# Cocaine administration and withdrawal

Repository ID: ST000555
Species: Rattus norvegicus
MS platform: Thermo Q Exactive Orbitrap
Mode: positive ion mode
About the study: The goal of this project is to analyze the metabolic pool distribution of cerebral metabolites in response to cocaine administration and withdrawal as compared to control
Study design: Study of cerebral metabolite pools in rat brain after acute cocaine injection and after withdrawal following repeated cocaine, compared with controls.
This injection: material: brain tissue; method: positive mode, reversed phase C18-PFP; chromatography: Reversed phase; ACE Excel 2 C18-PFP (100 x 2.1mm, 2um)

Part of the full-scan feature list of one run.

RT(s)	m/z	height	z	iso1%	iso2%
37	666.7	3.4e4	-	-	-
37	917.0	3.3e4	-	-	-
37	623.9	3.2e4	-	-	-
37	676.6	3.2e4	-	-	-
37	560.8	3.1e4	-	-	-
37	873.4	3.1e4	-	-	-
37	545.8	3.1e4	-	-	-
37	516.5	3.1e4	-	-	-
37	532.1	2.9e4	-	-	-
37	196.1	2.9e4	-	-	-
37	874.5	2.8e4	-	-	-
37	810.2	2.8e4	-	-	-
38	911.1	7.2e4	-	-	-
38	814.2	7.1e4	-	-	-
38	904.6	7.0e4	-	-	-
38	949.6	6.8e4	1	86	-
38	896.2	6.8e4	-	-	-
38	899.9	6.7e4	-	-	-
38	864.4	6.6e4	1	42	-
38	957.4	6.6e4	1	75	-
38	722.5	6.6e4	-	-	-
38	824.6	6.5e4	-	-	-
38	908.5	6.4e4	-	-	-
38	884.4	6.4e4	1	81	-
38	841.6	6.3e4	-	-	-
38	801.3	6.3e4	1	68	-
38	938.4	6.2e4	-	-	-
38	909.7	6.2e4	-	-	-
38	888.9	6.1e4	-	-	-
38	990.6	6.0e4	-	-	-
38	806.3	6.0e4	-	-	-
38	863.0	5.9e4	-	-	-
38	756.2	5.8e4	-	-	-
38	658.1	5.7e4	1	63	-
38	626.9	5.6e4	-	-	-
38	811.0	5.6e4	-	-	-
38	682.0	5.6e4	-	-	-
38	917.6	5.6e4	1	87	-
38	533.9	5.6e4	-	-	-
38	730.0	5.5e4	-	-	-
38	945.8	5.5e4	1	91	-
38	728.0	5.5e4	1	54	-
38	923.2	5.5e4	1	82	-
38	573.9	5.4e4	-	-	-
38	843.8	5.4e4	-	-	-
38	944.7	5.4e4	-	-	-
38	795.8	5.4e4	-	-	-
38	878.1	5.4e4	-	-	-
38	848.1	5.4e4	1	79	-
38	963.0	5.3e4	-	-	-
38	879.1	5.3e4	1	64	-
38	959.4	5.2e4	1	81	-
38	723.6	5.2e4	-	-	-
38	84.3	5.2e4	-	-	-
38	856.1	5.2e4	1	78	-
38	612.5	5.2e4	-	-	-
38	542.0	5.1e4	-	-	-
38	705.4	5.1e4	-	-	-
38	570.8	5.1e4	-	-	-
38	875.3	5.1e4	-	-	-
38	664.7	5.1e4	-	-	-
38	709.8	5.0e4	1	69	-
38	982.1	4.9e4	-	-	-
38	556.8	4.9e4	-	-	-
38	981.2	4.9e4	-	-	-
38	936.4	4.9e4	-	-	-
38	966.7	4.9e4	1	64	-
38	914.8	4.8e4	-	-	-
38	977.6	4.8e4	1	57	-
38	720.0	4.8e4	-	-	-
38	579.9	4.7e4	-	-	-
38	703.3	4.7e4	-	-	-
38	892.1	4.7e4	1	87	-
38	674.1	4.7e4	-	-	-
38	780.8	4.7e4	1	52	-
38	820.7	4.7e4	-	-	-
38	763.3	4.7e4	-	-	-
38	876.0	4.6e4	-	-	-
38	638.7	4.6e4	-	-	-
38	839.5	4.6e4	-	-	-
38	530.8	4.6e4	-	-	-
38	902.4	4.5e4	1	73	-
38	707.5	4.5e4	-	-	-
38	887.8	4.5e4	-	-	-
38	817.4	4.5e4	-	-	-
38	906.6	4.4e4	-	-	-
38	642.7	4.4e4	-	-	-
38	877.2	4.4e4	-	-	-
38	852.6	4.4e4	-	-	-
38	591.8	4.3e4	-	-	-
38	899.0	4.3e4	-	-	-
38	953.9	4.2e4	-	-	-
38	688.9	4.2e4	-	-	-
38	557.8	4.2e4	-	-	-
38	464.7	4.2e4	-	-	-
38	819.5	4.2e4	-	-	-
38	961.3	4.2e4	-	-	-
38	988.5	4.1e4	-	-	-
38	769.7	4.1e4	-	-	-
38	572.9	4.0e4	-	-	-
38	747.6	4.0e4	1	76	-
38	704.5	4.0e4	-	-	-
38	706.5	3.8e4	-	-	-
38	805.5	3.8e4	-	-	-
38	472.9	3.8e4	-	-	-
38	691.6	3.8e4	-	-	-
38	932.1	3.8e4	-	-	-
38	688.1	3.7e4	-	-	-
38	679.3	3.7e4	-	-	-
38	536.5	3.7e4	-	-	-
38	968.6	3.7e4	-	-	-
38	886.9	3.6e4	-	-	-
38	620.8	3.6e4	-	-	-
38	783.3	3.6e4	-	-	-
38	553.8	3.6e4	-	-	-
38	694.0	3.6e4	-	-	-
38	639.7	3.5e4	-	-	-
38	618.8	3.5e4	-	-	-
38	489.8	3.5e4	-	-	-
38	700.6	3.5e4	-	-	-
38	483.9	3.5e4	-	-	-
38	930.7	3.4e4	-	-	-
38	592.6	3.4e4	-	-	-
38	692.6	3.4e4	-	-	-
38	613.8	3.4e4	-	-	-
38	430.2	3.4e4	-	-	-
38	740.9	3.4e4	-	-	-
38	539.9	3.4e4	-	-	-
38	480.9	3.4e4	-	-	-
38	787.2	3.2e4	-	-	-
38	218.1	3.1e4	-	-	-
38	731.9	3.1e4	-	-	-
38	780.0	3.1e4	-	-	-
38	538.2	3.0e4	-	-	-
38	532.9	3.0e4	-	-	-
38	717.5	3.0e4	-	-	-
38	492.7	3.0e4	-	-	-
38	511.9	2.9e4	-	-	-
38	517.3	2.8e4	-	-	-
38	992.9	9.5e4	1	36	-
38	246.2	6.8e4	-	-	-
38	869.8	6.7e4	-	-	-
38	897.3	6.3e4	-	-	-
38	974.0	6.3e4	1	83	-
38	815.4	6.2e4	-	-	-
38	836.5	6.2e4	1	48	-
38	702.4	6.1e4	-	-	-
38	854.2	5.8e4	1	57	-
38	719.1	5.8e4	-	-	-
38	316.0	5.7e4	-	-	-
38	166.1	5.7e4	-	-	-
38	882.7	5.7e4	1	81	-
38	834.6	5.6e4	-	-	-
38	807.6	5.5e4	-	-	-
38	823.8	5.4e4	-	-	-
38	926.5	5.4e4	-	-	-
38	144.2	5.2e4	-	-	-
38	821.6	5.1e4	1	57	-
38	585.7	5.1e4	1	61	-
38	708.6	5.0e4	-	-	-
38	853.5	5.0e4	-	-	-
38	761.5	5.0e4	-	-	-
38	845.9	4.9e4	1	73	-
38	908.9	4.9e4	-	-	-
38	706.9	4.7e4	-	-	-
38	112.1	4.6e4	-	-	-
38	997.0	4.5e4	-	-	-
38	760.3	4.4e4	-	-	-
38	827.6	4.4e4	1	81	-
38	648.4	4.4e4	-	-	-
38	936.7	4.3e4	-	-	-
38	833.2	4.3e4	-	-	-
38	649.4	4.3e4	1	61	-
38	751.6	4.2e4	-	-	-
38	743.7	4.2e4	-	-	-
38	942.0	4.2e4	-	-	-
38	838.5	4.1e4	-	-	-
38	757.7	4.1e4	-	-	-
38	955.6	4.1e4	-	-	-
38	768.6	4.0e4	-	-	-
38	929.3	4.0e4	-	-	-
38	673.6	4.0e4	-	-	-
38	786.5	3.9e4	-	-	-
38	208.1	3.8e4	-	-	-
38	861.6	3.8e4	-	-	-
38	895.2	3.7e4	-	-	-
38	840.9	3.7e4	-	-	-
38	901.9	3.7e4	-	-	-
38	740.2	3.7e4	-	-	-
38	696.8	3.7e4	-	-	-
38	791.3	3.6e4	-	-	-
38	474.8	3.4e4	-	-	-
38	928.4	3.3e4	-	-	-
38	776.7	3.1e4	-	-	-
38	522.8	3.1e4	-	-	-
38	683.8	3.0e4	-	-	-
38	340.2	3.0e4	-	-	-
38	201.1	3.0e4	-	-	-
38	525.8	3.0e4	-	-	-
38	767.6	3.0e4	-	-	-
38	318.2	9.0e4	-	-	-
38	238.1	8.5e4	1	21	-
38	995.6	6.3e4	-	-	-
38	983.8	4.9e4	-	-	-
38	982.8	4.8e4	-	-	-
38	980.1	4.8e4	-	-	-
38	986.6	4.4e4	-	-	-
38	933.6	4.2e4	-	-	-
38	825.9	3.9e4	1	84	-
38	931.3	3.7e4	-	-	-
38	912.8	3.6e4	-	-	-
38	999.6	3.4e4	-	-	-
38	779.6	3.2e4	-	-	-
38	795.0	2.8e4	-	-	-
38	790.0	2.8e4	-	-	-
39	126.1	1.0e5	-	-	-
39	340.8	7.3e4	-	-	-
39	337.3	6.9e4	-	-	-
39	108.0	6.4e4	-	-	-
39	711.1	5.0e4	-	-	-
39	523.7	4.8e4	-	-	-
39	465.8	4.2e4	-	-	-
39	487.0	4.0e4	-	-	-
39	770.9	3.6e4	1	67	-
39	590.7	3.6e4	-	-	-
39	897.8	3.6e4	-	-	-
39	497.8	3.1e4	-	-	-
39	860.2	3.0e4	-	-	-
39	309.0	1.0e5	-	-	-
39	293.0	4.4e4	-	-	-
39	939.2	4.1e4	1	72	-
39	555.9	3.8e4	-	-	-
39	320.8	3.7e4	-	-	-
39	431.0	3.5e4	-	-	-
39	807.1	3.3e4	1	64	-
39	273.0	1.1e5	1	19	-
39	208.9	9.2e4	-	-	-
39	362.8	8.3e4	1	15	-
39	245.0	5.9e4	-	-	-
39	288.9	3.4e4	-	-	-
39	236.9	3.2e4	-	-	-
39	937.5	2.9e4	-	-	-
39	294.1	2.8e4	-	-	-
40	276.3	1.2e5	-	-	-
40	306.0	7.6e4	-	-	-
40	333.1	5.8e4	-	-	-
40	330.9	5.1e4	-	-	-
40	291.2	1.1e5	1	23	-
40	180.1	1.1e5	-	-	-
40	207.3	8.0e4	-	-	-
40	130.3	5.5e4	-	-	-
40	362.0	3.3e4	-	-	-
40	265.2	1.2e5	-	-	-
40	174.2	6.0e4	-	-	-
41	332.1	7.4e4	-	-	-
41	356.9	1.2e5	-	-	-
41	367.8	9.4e4	1	35	21
41	319.9	8.2e4	-	-	-
41	374.9	6.1e4	-	-	-
41	356.0	6.0e4	-	-	-
41	481.8	5.0e4	-	-	-
41	339.1	4.8e4	-	-	-
41	343.8	4.3e4	-	-	-
41	183.2	4.0e4	-	-	-
41	345.1	3.0e4	-	-	-
42	472.6	1.0e5	-	-	-
42	383.8	8.4e4	1	17	-
42	349.2	7.6e4	-	-	-
42	202.0	7.3e4	-	-	-
42	187.2	6.4e4	-	-	-
42	359.3	5.8e4	-	-	-
42	378.1	5.5e4	1	16	-
42	458.4	5.2e4	-	-	-
42	464.8	4.6e4	-	-	-
42	268.2	4.5e4	-	-	-
42	432.8	3.8e4	-	-	-
42	473.9	3.8e4	-	-	-
42	352.9	9.5e4	-	-	-
42	261.1	8.2e4	-	-	-
42	159.1	7.4e4	-	-	-
42	472.9	7.0e4	-	-	-
42	197.1	5.6e4	-	-	-
42	627.9	4.6e4	-	-	-
42	262.1	4.3e4	-	-	-
42	471.9	3.5e4	-	-	-
42	131.1	1.1e5	-	-	-
42	489.9	7.8e4	-	-	-
42	522.8	7.6e4	-	-	-
42	627.5	6.2e4	-	-	-
42	247.2	6.2e4	-	-	-
42	304.2	6.0e4	-	-	-
42	152.1	5.9e4	-	-	-
42	774.7	5.9e4	-	-	-
42	172.3	4.5e4	-	-	-
42	489.2	4.0e4	-	-	-
42	620.7	3.9e4	-	-	-
42	223.2	3.6e4	-	-	-
42	403.0	3.6e4	-	-	-
42	537.8	3.3e4	-	-	-
42	221.4	3.3e4	-	-	-
42	233.1	3.1e4	-	-	-
42	507.2	2.9e4	-	-	-
43	175.2	9.8e4	-	-	-
43	195.0	8.7e4	-	-	-
43	196.0	5.8e4	-	-	-
43	138.2	5.7e4	-	-	-
43	796.9	5.4e4	1	53	-
43	954.3	4.9e4	1	33	-
43	522.2	3.7e4	-	-	-
43	135.2	3.4e4	-	-	-
43	370.8	3.2e4	-	-	-
43	283.8	2.8e4	-	-	-
43	781.9	9.6e4	-	-	-
43	157.2	9.4e4	-	-	-
43	446.0	5.4e4	1	32	-
43	698.8	4.8e4	-	-	-
43	701.0	4.7e4	-	-	-
43	342.2	4.4e4	-	-	-
43	881.4	4.3e4	-	-	-
43	434.8	4.1e4	1	31	-
43	182.1	4.0e4	-	-	-
43	786.9	3.8e4	1	80	-
43	643.7	3.2e4	-	-	-
43	774.2	2.9e4	-	-	-
44	666.8	6.2e4	1	31	-
44	455.0	4.0e4	1	19	-
44	124.3	1.0e5	-	-	-
44	799.5	8.1e4	-	-	-
44	230.3	7.2e4	-	-	-
44	503.8	6.4e4	-	-	-
44	207.0	5.7e4	-	-	-
44	337.1	5.4e4	-	-	-
44	177.1	4.1e4	-	-	-
44	798.8	3.8e4	-	-	-
44	295.9	3.2e4	-	-	-
45	288.0	7.2e4	-	-	-
45	126.0	6.1e4	-	-	-
45	238.1	4.9e4	-	-	-
45	270.9	3.7e4	-	-	-
45	303.0	3.0e4	-	-	-
45	289.1	2.9e4	-	-	-
45	629.9	2.8e4	-	-	-
45	214.0	5.7e4	-	-	-
45	619.9	5.0e4	1	43	-
45	846.8	7.6e4	1	44	14
45	944.7	7.2e4	1	34	-
45	302.0	4.2e4	-	-	-
45	113.1	3.1e4	-	-	-
45	244.2	2.8e4	-	-	-
46	190.1	1.1e5	-	-	-
46	219.1	4.3e4	-	-	-
46	279.0	3.5e4	-	-	-
46	220.2	3.2e4	-	-	-
46	235.2	6.1e4	1	16	-
46	143.2	4.5e4	-	-	-
46	266.2	4.5e4	1	30	-
46	277.2	4.4e4	-	-	-
47	676.9	5.7e4	-	-	-
47	525.0	4.5e4	-	-	-
47	426.9	1.1e5	1	27	-
47	856.6	1.0e5	1	29	-
47	775.6	1.0e5	1	24	19
47	217.1	5.9e4	-	-	-
47	428.9	5.8e4	-	-	-
47	606.1	5.7e4	-	-	-
47	369.8	4.5e4	-	-	-
47	189.2	4.1e4	-	-	-
47	276.2	3.5e4	-	-	-
48	757.9	7.7e4	-	-	-
48	775.0	7.6e4	-	-	-
48	485.9	5.4e4	-	-	-
48	991.1	3.5e4	1	68	25
48	863.7	3.9e4	1	33	21
49	124.3	1.1e5	-	-	-
49	168.2	1.1e5	-	-	-
49	203.1	8.6e4	-	-	-
49	678.9	4.9e4	1	33	-
49	990.6	3.7e4	1	66	24
49	324.3	2.8e4	-	-	-
50	602.2	4.5e4	-	-	-
50	809.9	3.7e4	1	47	-
50	577.3	3.4e4	-	-	-
50	306.1	8.5e4	1	15	-
50	103.2	5.1e4	-	-	-
50	123.1	7.6e4	-	-	-
50	212.2	5.5e4	-	-	-
50	920.6	3.3e4	1	39	-
52	130.2	7.4e4	-	-	-
52	351.2	5.8e4	1	26	-
53	228.1	1.0e5	1	18	9
53	129.2	9.5e4	-	-	-
53	135.1	8.8e4	-	-	-
53	683.3	8.2e4	-	-	-
53	764.8	1.1e5	1	27	21
53	648.7	5.8e4	1	34	-
53	251.2	3.2e4	-	-	-
54	258.2	8.9e4	1	15	-
54	267.2	7.8e4	1	12	-
54	343.0	6.7e4	-	-	-
54	219.2	4.0e4	-	-	-
